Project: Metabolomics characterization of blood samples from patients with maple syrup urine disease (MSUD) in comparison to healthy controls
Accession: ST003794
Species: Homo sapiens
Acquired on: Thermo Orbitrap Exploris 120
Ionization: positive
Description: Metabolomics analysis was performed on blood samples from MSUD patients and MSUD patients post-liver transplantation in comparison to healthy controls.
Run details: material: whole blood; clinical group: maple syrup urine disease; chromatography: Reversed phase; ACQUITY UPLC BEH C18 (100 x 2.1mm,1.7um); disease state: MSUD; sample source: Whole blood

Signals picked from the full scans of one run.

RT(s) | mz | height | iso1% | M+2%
73 | 87.0935 | 1.3e5 | - | -
74 | 635.1420 | 5.5e5 | - | -
74 | 398.0614 | 3.0e5 | - | -
74 | 535.3309 | 1.8e5 | - | -
74 | 130.0500 | 3.5e5 | - | -
74 | 307.5749 | 3.4e5 | - | -
74 | 351.0589 | 1.2e5 | - | -
75 | 293.1089 | 1.3e5 | - | -
75 | 459.0363 | 1.2e5 | - | -
75 | 175.1077 | 9.8e5 | 10 | -
75 | 265.0853 | 6.5e5 | 15 | -
75 | 307.0616 | 1.9e5 | - | -
75 | 281.0802 | 1.9e5 | - | -
75 | 578.9253 | 1.6e5 | - | -
76 | 79.0179 | 1.6e6 | - | -
76 | 219.1339 | 1.4e6 | 9 | -
76 | 174.0761 | 3.2e5 | - | -
76 | 128.0195 | 2.8e5 | - | -
76 | 383.0769 | 1.9e5 | - | -
76 | 132.0663 | 1.7e5 | - | -
77 | 148.9770 | 3.3e5 | - | -
77 | 70.0125 | 5.5e5 | - | -
77 | 338.1015 | 2.6e5 | - | -
77 | 247.1289 | 1.2e6 | 13 | -
77 | 322.1067 | 1.1e6 | 16 | -
77 | 371.0363 | 1.8e5 | - | -
77 | 128.0708 | 1.6e5 | - | -
77 | 223.5228 | 1.6e5 | - | -
78 | 343.0938 | 2.7e5 | 27 | -
78 | 288.1192 | 2.5e5 | - | -
78 | 237.0870 | 2.2e5 | - | -
78 | 140.9959 | 2.5e5 | - | -
78 | 199.9881 | 1.5e5 | - | -
79 | 79.0179 | 1.7e6 | - | -
79 | 202.1074 | 1.4e6 | 10 | -
79 | 366.1329 | 4.3e5 | 12 | -
79 | 236.9302 | 9.8e5 | - | -
79 | 88.0232 | 5.7e5 | - | -
79 | 344.1015 | 2.8e5 | - | -
79 | 130.9666 | 2.2e5 | - | -
